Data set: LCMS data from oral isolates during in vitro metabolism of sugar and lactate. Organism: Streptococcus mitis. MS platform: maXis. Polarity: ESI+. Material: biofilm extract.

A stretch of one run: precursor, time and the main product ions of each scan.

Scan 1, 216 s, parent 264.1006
      m/e  Relative
   94.993         9
   98.022        10
  115.039        10
  120.045        11
  120.078        10
  126.083        10
  137.050        10
  146.034        12
  151.050        11
  153.062        14
  165.036        12
  173.128        10
  181.017        11
  199.065        14
  207.048        13
  207.079        10
  227.084        11
  235.102        10
  245.129        20
  262.100        10
  262.136        14
  264.102       100

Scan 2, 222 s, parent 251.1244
      m/e  Relative
  122.057         9
  134.947        17
  143.032        10
  146.018        12
  152.001        10
  163.068        10
  180.982         9
  184.025        13
  188.950        12
  193.079        20
  195.094        15
  212.069        10
  214.112        16
  215.138        12
  221.028         9
  221.999        10
  227.051         9
  233.110        10
  235.092        12
  236.008        15
  249.157        10
  251.124       100

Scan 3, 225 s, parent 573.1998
      m/e  Relative
  161.049         4
  225.016         4
  267.110         6
  283.073        92
  284.075        22
  285.076         5
  301.086        78
  302.083        23
  303.119         4
  313.103         5
  319.095        61
  320.100        15
  329.080       100
  329.133         4
  330.082        26
  332.111         4
  347.092        70
  348.096        13
  349.109         4
  527.195        30
  528.191         8
  573.204         5

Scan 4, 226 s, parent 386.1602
      m/e  Relative
  120.080         5
  160.051         3
  245.128         6
  264.101       100
  265.103         4
  283.074        11
  301.084        11
  317.055         5
  319.094         7
  345.058         3

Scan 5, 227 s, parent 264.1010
      m/e  Relative
   97.036         2
  109.073         3
  120.080         3
  125.069         3
  136.005         4
  137.003         2
  138.056         4
  142.037         5
  153.065         2
  154.074         3
  159.009         3
  160.048         6
  167.045         3
  169.005         3
  169.060         3
  176.055         2
  190.057         3
  199.063         5
  201.141         3
  245.127        14
  246.130         4
  264.101       100

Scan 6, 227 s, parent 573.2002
      m/e  Relative
  239.064         4
  253.127         3
  267.107         9
  283.074        67
  284.072        10
  301.085        69
  302.089        15
  313.104         5
  319.094        32
  320.099        17
  321.097         3
  328.078         5
  329.081       100
  330.083        20
  331.083         4
  347.091        45
  348.093        13
  349.094         5
  370.113         4
  527.195        15
  528.193         6
  573.192         5

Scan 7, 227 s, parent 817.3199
      m/e  Relative
  283.073        59
  284.081         9
  286.068         7
  301.085        56
  302.086        19
  319.091        26
  320.098         7
  329.080       100
  330.085        34
  347.090        68
  348.094        26
  349.096         8
  356.995         7
  452.554        13
  459.051         8
  467.142         7
  527.198        19
  528.197         8
  573.202        80
  574.208        25
  575.212        14
  592.226         7

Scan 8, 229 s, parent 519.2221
      m/e  Relative
  109.082         3
  154.075         3
  211.074        18
  212.076         8
  223.078        10
  240.101        14
  241.104         8
  242.118         4
  269.148         3
  347.139         5
  350.152         3
  351.134         3
  365.150        24
  366.153         6
  376.102         3
  378.151         3
  394.175        30
  395.180         8
  397.186         3
  446.100         3
  446.210         3
  519.222       100

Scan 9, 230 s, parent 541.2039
      m/e  Relative
  206.121         7
  233.067         7
  240.136         7
  241.881         7
  254.015         7
  294.129         7
  295.147         6
  322.118         6
  323.138         6
  325.194         7
  326.024         8
  354.061         7
  358.056         6
  391.117         7
  403.103         9
  462.152         6
  467.017         7
  493.024         6
  497.107         8
  539.189         7
  539.273        24
  541.204       100

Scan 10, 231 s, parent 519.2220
      m/e  Relative
  125.938        12
  160.920        13
  211.075        30
  212.075        12
  214.109        11
  220.966        15
  223.075        12
  240.099        21
  250.078        13
  275.167        11
  279.111        14
  303.124        14
  304.131        12
  365.150        34
  366.159        12
  378.182        12
  394.176        42
  422.703        12
  428.049        13
  446.220        12
  451.497        13
  519.221       100

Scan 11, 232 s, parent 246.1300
      m/e  Relative
  103.050        10
  105.072        11
  120.081       100
  130.066        13
  132.977        12
  135.025        12
  145.103        13
  149.107        15
  154.072        41
  155.076        10
  172.079        15
  172.116        13
  181.019        14
  189.136        12
  199.014        15
  199.124        14
  200.020        14
  208.048        13
  217.048        11
  217.132        31
  221.152        14
  246.128        18

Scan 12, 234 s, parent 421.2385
      m/e  Relative
  114.979        10
  121.070        11
  185.118        11
  198.066        12
  205.096        12
  224.977        11
  228.015        11
  231.999        15
  260.935        10
  264.098        14
  284.122        13
  289.021        10
  321.002        13
  329.078        11
  339.170        13
  341.185        11
  350.076        11
  355.136        12
  392.106        14
  397.984        10
  419.172        12
  421.239       100

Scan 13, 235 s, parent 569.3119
      m/e  Relative
  193.990         7
  210.063         6
  254.031         5
  283.023         5
  293.126         5
  294.180         4
  319.324         4
  331.940         6
  350.128         5
  354.240         5
  363.902         5
  393.964         4
  404.214         4
  407.056         4
  417.120         4
  453.423         5
  461.451         4
  462.045         4
  480.467         5
  493.055         5
  527.269         5
  569.313       100

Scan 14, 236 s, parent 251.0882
      m/e  Relative
  117.067         6
  124.044         8
  143.089         5
  160.988         7
  165.005         7
  166.946         6
  168.193         8
  185.112         7
  187.023         6
  191.072         8
  193.079         6
  199.146         9
  213.082         6
  213.163         6
  215.084         8
  218.140         6
  225.079         6
  231.096         6
  233.031         6
  244.093         8
  249.107        31
  251.088       100

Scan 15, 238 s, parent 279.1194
      m/e  Relative
  111.044         6
  135.120         7
  136.928         6
  140.142         6
  146.993         6
  166.941         6
  184.947         8
  194.932         7
  202.910         6
  204.134         7
  207.053         7
  212.023         7
  213.887         8
  215.988         6
  223.981         6
  224.023         6
  233.073         8
  233.119         6
  238.968         6
  246.993         6
  277.154         6
  279.119       100

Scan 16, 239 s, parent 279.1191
      m/e  Relative
  119.005        16
  120.995        13
  132.941        16
  140.911        11
  143.003        11
  158.924        12
  164.900        12
  164.985        12
  183.060        13
  195.940        12
  202.145        11
  203.126        16
  222.148        12
  231.105        14
  231.151        11
  235.147        12
  243.109        12
  250.125        12
  250.182        13
  253.143        12
  260.141        13
  279.118       100

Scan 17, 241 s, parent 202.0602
      m/e  Relative
  115.957        31
  117.935        27
  122.987        30
  128.947        25
  128.989        27
  130.065       100
  131.068        27
  139.025        27
  148.991        25
  149.049        28
  158.078        54
  158.962        25
  160.993        25
  162.043        27
  165.089        29
  169.077        34
  175.033        29
  176.953        27
  180.055        43
  182.035        29
  182.965        27
  191.063        37

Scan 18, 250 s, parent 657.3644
      m/e  Relative
  118.968         8
  171.005        10
  205.153         8
  256.922         7
  280.984         6
  331.219         6
  338.067         8
  341.898         8
  350.966         8
  368.709         7
  374.784         8
  440.455         7
  449.967         6
  493.409         7
  545.326         8
  548.341         8
  579.997         8
  601.976         6
  606.129         9
  607.546         6
  637.361         6
  657.367       100

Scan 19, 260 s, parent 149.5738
      m/e  Relative
   97.990         6
  100.990         5
  105.029         7
  106.072         5
  112.957         5
  115.056         6
  117.070         5
  118.981         4
  119.069         4
  120.080        22
  122.099         7
  125.015         7
  128.021         5
  128.991         5
  132.001         6
  133.968         4
  134.094        44
  135.104       100
  136.066         4
  136.105        14
  136.163         5
  137.058         6

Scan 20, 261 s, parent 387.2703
      m/e  Relative
  105.007        12
  133.968        14
  157.095        12
  178.116        14
  205.129       100
  224.098        13
  228.057        12
  230.084        15
  237.153        11
  285.093        13
  314.908        12
  319.080        13
  321.114        14
  323.041        12
  331.103        12
  347.072        13
  352.023        13
  354.162        13
  364.054        13
  364.081        13
  370.270        11
  385.220        19

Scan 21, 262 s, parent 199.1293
      m/e  Relative
   97.988        12
  109.098         9
  110.007        11
  111.040         8
  128.951        16
  137.964         8
  141.138         8
  157.015         9
  158.974         6
  164.083        12
  166.024         9
  168.963        11
  170.010        12
  174.074         9
  176.980         6
  179.059        11
  182.966        10
  183.155        10
  185.112         9
  195.094        11
  197.128        28
  199.130       100

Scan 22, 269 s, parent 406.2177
      m/e  Relative
  125.073        13
  166.086        14
  168.002        14
  189.039        15
  202.049        15
  231.938        11
  242.191        12
  243.053        13
  248.005        15
  255.072        15
  324.966        15
  341.880        15
  346.425        13
  347.148        15
  378.000        13
  395.221        17
  395.736        13
  403.214        12
  403.698        14
  404.081        14
  404.215        16
  406.212       100

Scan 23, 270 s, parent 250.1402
      m/e  Relative
   97.966         9
  107.044         9
  124.049         9
  129.039         8
  142.045         9
  146.061        10
  155.039        11
  157.108         9
  170.914         7
  186.974        10
  188.136         8
  192.932         8
  193.189         8
  201.868        11
  203.080        10
  204.174         8
  209.115         9
  209.976        11
  210.903         7
  210.923         9
  234.031         8
  250.139       100

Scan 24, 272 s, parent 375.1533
      m/e  Relative
  134.061        15
  139.002        15
  152.068        63
  169.945        14
  179.936        14
  182.088        28
  187.991        12
  194.081       100
  195.084        20
  206.993        13
  207.928        17
  210.019        14
  211.111        16
  227.124        16
  271.144        12
  282.003        15
  307.023        18
  321.005        17
  343.007        14
  347.158        13
  348.169        13
  375.156        42

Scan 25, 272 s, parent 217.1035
      m/e  Relative
   96.094         8
  115.056        17
  125.982        10
  128.989         8
  140.966        11
  142.067        17
  159.929         7
  163.032         8
  164.027         9
  170.058        21
  177.006        10
  182.025         8
  186.926        11
  197.132         9
  198.056        16
  199.062        10
  200.849        10
  211.068         9
  214.085        11
  215.080         7
  215.132         9
  217.104       100

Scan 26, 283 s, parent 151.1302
      m/e  Relative
   91.054         4
  106.063         4
  108.077         4
  117.061         4
  120.077         9
  126.994         4
  132.003         5
  134.096        26
  135.104       100
  136.106         6
  138.049         3
  149.044         4
  151.132        18

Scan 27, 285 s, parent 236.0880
      m/e  Relative
  118.073        13
  143.058        16
  151.009        10
  152.925        10
  157.098        10
  168.123        14
  175.039        11
  187.925        11
  189.089        28
  191.068        23
  192.960        15
  193.995        10
  194.026        10
  194.936        10
  203.992        12
  204.054        19
  207.056        13
  212.944        13
  213.925        12
  218.061         9
  234.098        10
  236.089       100

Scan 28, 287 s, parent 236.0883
      m/e  Relative
   98.974        11
  115.050        10
  133.021        10
  136.124        11
  147.029        11
  148.049        10
  155.004        13
  158.972         9
  167.922        11
  177.028         9
  178.918        11
  183.904        12
  187.909        11
  189.087        93
  190.094        28
  193.065        10
  200.141         9
  207.093        11
  220.930        12
  221.034        12
  224.044        10
  236.089       100

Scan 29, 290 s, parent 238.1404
      m/e  Relative
  120.080        10
  148.115        10
  150.066        13
  151.146         8
  156.973         9
  158.987        10
  182.955         8
  189.090        25
  191.057         9
  194.933         9
  195.086         8
  197.040         9
  198.246        10
  201.145         8
  217.063        10
  219.006        10
  219.143        11
  223.077         7
  223.113         9
  230.042         9
  236.091         8
  238.141       100

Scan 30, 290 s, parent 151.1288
      m/e  Relative
  105.033         5
  105.058         5
  106.066         6
  107.085         4
  112.957         5
  115.054         4
  117.065         5
  120.083         5
  125.099         6
  128.069         5
  130.954         5
  132.006         5
  134.058         4
  134.096        34
  135.103       100
  136.107        19
  137.152         3
  141.075         5
  151.130        37
